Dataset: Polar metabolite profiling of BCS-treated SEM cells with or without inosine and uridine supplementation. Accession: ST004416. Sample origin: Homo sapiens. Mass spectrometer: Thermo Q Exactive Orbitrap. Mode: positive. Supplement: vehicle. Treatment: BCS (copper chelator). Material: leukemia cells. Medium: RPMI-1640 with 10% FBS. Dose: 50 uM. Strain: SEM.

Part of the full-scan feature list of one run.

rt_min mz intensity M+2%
13.09 353.119 4.4e4 -
13.11 246.181 4.9e5 -
13.11 366.040 3.0e5 -
13.11 286.055 2.4e5 -
13.11 714.726 1.4e5 -
13.11 425.140 1.0e5 -
13.11 441.135 5.3e4 -
13.11 492.182 5.2e4 -
13.11 73.902 5.1e4 -
13.13 258.060 1.4e5 -
13.13 621.694 1.2e5 -
13.13 706.511 7.0e4 -
13.13 250.051 4.9e4 -
13.13 779.882 4.5e4 -
13.17 993.906 7.1e4 -
13.21 779.609 1.2e5 -
13.23 714.558 1.8e5 -
13.25 779.336 6.9e4 -
13.25 157.074 5.5e4 -
13.27 714.475 8.5e4 -
13.27 459.074 6.3e4 -
13.29 110.071 2.1e5 -
13.29 779.426 8.5e4 -
13.31 188.176 3.8e5 -
13.31 659.670 7.5e4 -
13.31 779.791 7.5e4 -
13.31 165.081 4.5e4 -
13.33 779.518 1.4e5 -
13.33 129.102 1.2e5 -
13.33 714.392 7.9e4 -
13.35 177.109 1.3e5 -
13.35 714.892 1.3e5 -
13.35 419.081 1.1e5 -
13.35 84.081 8.5e4 -
13.37 857.569 7.6e4 -
13.37 993.304 7.5e4 -
13.37 154.130 6.0e4 -
13.37 712.362 5.3e4 -
13.37 118.090 4.7e4 -
13.39 154.124 2.1e5 -
13.39 136.100 1.2e5 -
13.39 90.095 1.2e5 -
13.39 710.507 1.1e5 -
13.39 199.091 8.1e4 -
13.39 266.172 6.2e4 -
13.41 169.095 7.4e4 -
13.43 828.423 1.1e5 -
13.43 148.116 1.1e5 -
13.43 715.059 5.7e4 -
13.43 191.077 4.5e4 -
13.45 164.085 2.5e5 -
13.48 118.079 5.6e5 -
13.48 714.642 1.7e5 -
13.48 714.976 1.0e5 -
13.48 164.091 8.9e4 -
13.50 828.757 4.7e4 -
13.52 714.893 1.2e5 -
13.56 621.442 2.9e5 -
13.56 706.511 4.9e4 -
13.68 779.335 6.4e4 -
13.70 386.995 5.6e4 -
13.72 371.021 2.9e5 -
13.72 349.040 1.7e5 -
13.72 70.065 1.5e5 -
13.72 393.003 8.2e4 -
13.74 366.066 5.9e5 -
13.74 401.032 6.4e4 -
13.76 705.937 5.3e4 -
13.76 752.513 4.4e4 -
13.78 827.922 1.4e5 -
13.78 281.029 5.7e4 -
13.78 396.077 4.9e4 -
13.80 185.118 9.2e4 -
13.80 827.753 8.2e4 -
13.82 621.192 1.6e5 -
13.82 993.705 8.7e4 -
13.82 560.109 7.8e4 -
13.82 294.115 4.6e4 -
13.84 70.065 2.9e5 -
13.84 119.086 2.2e5 -
13.84 175.134 8.3e4 -
13.84 75.075 6.8e4 -
13.84 618.448 5.1e4 -
13.84 175.142 4.8e4 -
13.86 428.036 8.2e4 -
13.86 175.104 8.0e4 -
13.86 712.362 7.6e4 -
13.86 994.107 6.6e4 -
13.86 993.103 4.9e4 -
13.88 710.649 4.6e4 -
13.90 175.097 7.7e4 -
13.92 130.159 8.9e5 -
13.92 175.129 2.2e5 -
13.92 993.904 7.3e4 -
13.92 177.126 6.1e4 -
13.94 175.131 1.3e5 -
13.94 75.075 1.2e5 -
13.94 74.024 6.7e4 -
13.94 87.079 5.0e4 -
13.94 706.510 4.5e4 -
13.96 197.101 5.7e5 -
13.96 175.112 5.3e5 -
13.96 175.111 5.0e5 -
13.96 70.065 3.6e5 -
13.96 219.083 2.3e5 -
13.96 253.096 1.4e5 -
13.96 179.090 8.0e4 -
13.96 186.134 5.8e4 -
13.96 779.424 4.7e4 -
13.98 130.097 5.3e5 -
13.98 617.822 1.3e5 -
13.98 828.756 1.0e5 -
13.98 187.131 1.0e5 -
13.98 73.063 6.5e4 -
13.98 295.068 5.4e4 -
13.98 263.104 4.5e4 -
14.00 158.092 7.6e5 -
14.00 157.109 1.2e5 -
14.00 621.819 8.0e4 -
14.00 122.084 7.7e4 -
14.00 219.109 7.4e4 -
14.02 184.130 3.8e5 -
14.02 621.568 2.1e5 -
14.02 167.104 2.0e5 -
14.02 157.170 1.3e5 -
14.02 706.081 9.2e4 -
14.02 317.050 6.0e4 -
14.02 277.179 5.5e4 -
14.02 96.044 5.3e4 -
14.04 75.075 1.4e5 -
14.04 185.134 1.2e5 -
14.04 993.506 1.0e5 -
14.04 229.091 6.8e4 -
14.04 766.776 6.6e4 -
14.04 185.139 6.2e4 -
14.04 396.915 5.2e4 -
14.06 119.085 2.0e5 -
14.06 270.148 1.9e5 -
14.06 185.119 1.8e5 -
14.06 207.109 1.6e5 -
14.06 712.150 8.2e4 -
14.06 175.136 7.6e4 -
14.08 138.105 1.8e5 -
14.08 712.219 9.4e4 -
14.08 159.096 5.6e4 -
14.10 328.109 6.7e4 -
14.10 386.206 6.2e4 -
14.10 154.086 4.6e4 -
14.10 221.017 4.5e4 -
14.12 175.113 4.6e5 -
14.12 185.120 1.6e5 -
14.12 256.227 4.8e4 -
14.12 322.295 4.7e4 -
14.15 709.934 4.1e5 -
14.17 175.182 1.9e5 -
14.17 828.089 1.9e5 -
14.17 710.792 7.1e4 -
14.23 710.077 3.9e5 -
14.23 710.363 2.2e5 -
14.23 119.085 1.8e5 -
14.23 712.077 1.1e5 -
14.23 712.505 6.4e4 -
14.23 705.937 5.1e4 -
14.25 712.220 6.2e4 -
14.27 710.649 9.2e4 -
14.33 621.943 4.8e4 -
14.38 175.059 9.2e4 -
14.38 526.104 7.2e4 -
14.40 710.220 3.5e5 -
14.40 531.060 5.0e4 -
14.44 830.756 6.0e4 -
14.44 714.726 4.5e4 -
14.46 709.790 3.4e5 -
14.46 189.135 2.0e5 -
14.46 994.106 4.5e4 -
14.48 993.906 7.0e4 -
14.50 621.818 7.5e4 -
14.52 175.113 1.2e5 -
14.58 711.934 5.1e4 -
14.66 118.090 6.8e4 -
14.68 160.076 8.8e4 -
14.72 621.694 1.2e5 -
14.72 712.362 6.6e4 -
14.72 166.064 4.5e4 -
14.74 712.007 5.4e4 -
14.74 152.057 5.4e4 -
14.76 617.947 1.2e5 -
14.82 262.050 6.4e4 -
14.82 310.110 5.5e4 -
14.84 621.067 8.5e4 -
14.88 711.864 5.4e4 -
14.88 705.938 4.7e4 -
14.90 304.899 4.5e4 -
14.92 828.256 1.6e5 -
14.92 766.775 5.4e4 -
14.96 147.076 9.3e4 -
14.96 766.853 5.8e4 -
14.98 766.621 5.6e4 -
15.02 430.000 1.9e5 -
15.02 434.956 1.3e5 -
15.04 621.318 2.3e5 -
15.04 621.192 1.7e5 -
15.04 450.930 8.3e4 -
15.06 828.423 1.2e5 -
15.08 456.938 6.2e4 -
15.12 828.758 5.9e4 -
15.14 712.220 7.5e4 -
15.16 234.149 4.5e4 -
15.18 250.988 5.5e4 -
15.18 714.643 4.4e4 -
15.20 618.323 4.6e4 -
15.22 188.092 5.2e4 -
15.24 294.115 4.4e4 -
15.28 993.306 5.0e4 -
15.34 711.934 7.0e4 -
15.34 322.910 5.2e4 -
15.38 712.076 1.0e5 -
15.40 705.938 5.1e4 -
15.44 234.061 5.4e4 -
15.48 710.792 4.4e4 -
15.50 134.056 5.2e4 -
15.55 230.027 4.9e4 -
15.57 709.647 1.4e5 -
15.59 706.225 6.9e4 -
15.59 116.045 5.6e4 -
15.61 621.819 6.2e4 -
15.63 798.997 8.4e4 -
15.69 119.086 2.1e5 -
15.71 828.756 4.7e4 -
15.85 391.960 4.8e4 -
15.91 712.006 4.9e4 -
15.95 224.979 5.4e4 -
16.03 706.368 8.6e4 -
16.13 711.935 5.0e4 -
16.17 200.128 5.9e4 -
16.17 618.323 5.7e4 -
16.19 176.103 9.1e4 -
16.19 828.757 4.6e4 -
16.21 400.887 4.8e4 -
16.23 705.938 5.2e4 -
16.26 262.888 6.4e4 -
16.26 214.099 4.5e4 -
16.34 104.071 4.1e5 -
16.36 827.922 9.4e4 -
16.38 710.649 4.7e4 -
16.42 232.043 1.1e5 -
16.42 621.819 4.9e4 -
16.52 712.077 7.5e4 -
16.52 365.105 7.4e4 -
16.54 119.086 1.9e5 -
16.60 164.103 1.5e5 -
16.64 261.121 6.6e4 -
16.70 163.071 5.9e5 -
16.76 119.086 1.6e5 -
16.76 351.937 7.0e4 -
16.78 375.937 6.2e4 -
16.87 119.086 1.7e5 -
16.95 119.086 1.9e5 -
16.97 297.960 6.3e4 -
17.07 119.086 1.9e5 -
17.25 119.086 1.8e5 -
